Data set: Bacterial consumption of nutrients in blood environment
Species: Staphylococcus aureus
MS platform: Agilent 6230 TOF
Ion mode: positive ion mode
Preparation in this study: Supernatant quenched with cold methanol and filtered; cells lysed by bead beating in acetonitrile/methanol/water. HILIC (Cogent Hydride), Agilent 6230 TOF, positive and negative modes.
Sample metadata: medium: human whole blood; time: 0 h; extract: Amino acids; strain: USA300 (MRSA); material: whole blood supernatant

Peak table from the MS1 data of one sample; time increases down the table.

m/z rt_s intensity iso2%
88.111 368 9.8e3 -
217.008 369 3.5e4 -
129.067 370 1.5e4 -
612.327 372 3.9e4 -
680.315 373 1.3e4 -
532.359 374 1.1e4 -
227.958 376 9.9e3 -
228.023 376 8.7e3 -
296.012 377 1.3e4 -
490.290 377 1.2e4 -
201.065 377 8.7e3 -
516.255 378 1.6e4 -
746.288 378 1.4e4 -
678.300 379 3.1e4 -
160.035 379 1.9e4 -
157.099 379 1.3e4 -
70.065 379 8.5e3 -
285.993 380 7.7e3 -
207.209 382 3.1e4 -
790.278 382 1.3e4 -
723.301 382 8.7e3 -
496.343 383 4.6e4 7
722.286 383 2.7e4 -
131.084 383 1.4e4 -
60.073 384 4.6e4 -
540.313 384 8.0e3 -
858.260 384 7.9e3 -
90.055 385 4.1e4 -
150.021 386 1.1e4 -
504.341 386 9.9e3 -
269.997 387 1.3e4 -
134.019 388 1.3e4 -
619.439 389 9.1e3 -
148.097 390 7.9e3 -
259.033 391 1.4e4 -
395.007 391 1.0e4 -
147.076 392 3.4e4 -
191.048 393 2.9e4 -
174.035 393 1.4e4 -
169.086 394 1.5e4 -
538.397 394 1.0e4 -
530.980 394 8.7e3 -
355.284 395 1.9e4 -
327.019 395 1.6e4 -
608.879 395 9.9e3 -
413.319 395 8.8e3 -
406.333 395 8.2e3 -
443.338 396 2.9e4 -
83.060 396 2.2e4 -
663.458 396 1.2e4 -
462.994 397 9.8e3 -
457.352 397 9.1e3 -
490.220 397 7.9e3 -
531.389 398 1.4e4 -
270.195 398 7.8e3 -
110.059 399 1.1e4 -
399.311 400 3.2e4 -
575.416 400 1.1e4 -
444.340 400 8.6e3 -
487.363 401 1.9e4 -
517.365 401 8.2e3 -
154.060 402 1.3e4 -
385.295 402 1.2e4 -
141.088 402 1.2e4 -
498.223 403 1.7e4 -
430.244 403 1.5e4 -
155.069 403 1.2e4 -
532.217 403 9.1e3 -
132.075 404 4.0e4 -
559.520 404 1.8e4 -
771.487 404 8.7e3 -
429.318 405 1.3e4 -
207.063 406 3.8e4 -
490.290 406 1.2e4 -
400.315 406 9.1e3 -
197.120 407 2.3e4 -
215.130 408 8.2e3 -
837.346 409 1.3e4 -
124.072 410 2.5e4 -
305.163 411 1.0e4 -
98.057 412 1.8e4 -
76.039 413 1.6e4 -
504.343 414 9.0e3 -
217.108 415 1.6e4 -
133.007 415 1.1e4 -
413.313 416 8.0e3 -
165.110 417 8.4e3 -
261.136 418 1.2e4 -
1126.759 419 7.7e3 -
152.023 420 1.3e4 -
990.786 420 8.5e3 -
1058.773 423 8.3e3 -
718.839 424 1.5e4 -
854.813 424 1.2e4 -
786.826 425 1.2e4 -
837.468 426 2.5e4 15
922.799 426 9.9e3 -
296.012 430 9.3e3 -
399.248 430 8.7e3 -
174.115 430 8.4e3 -
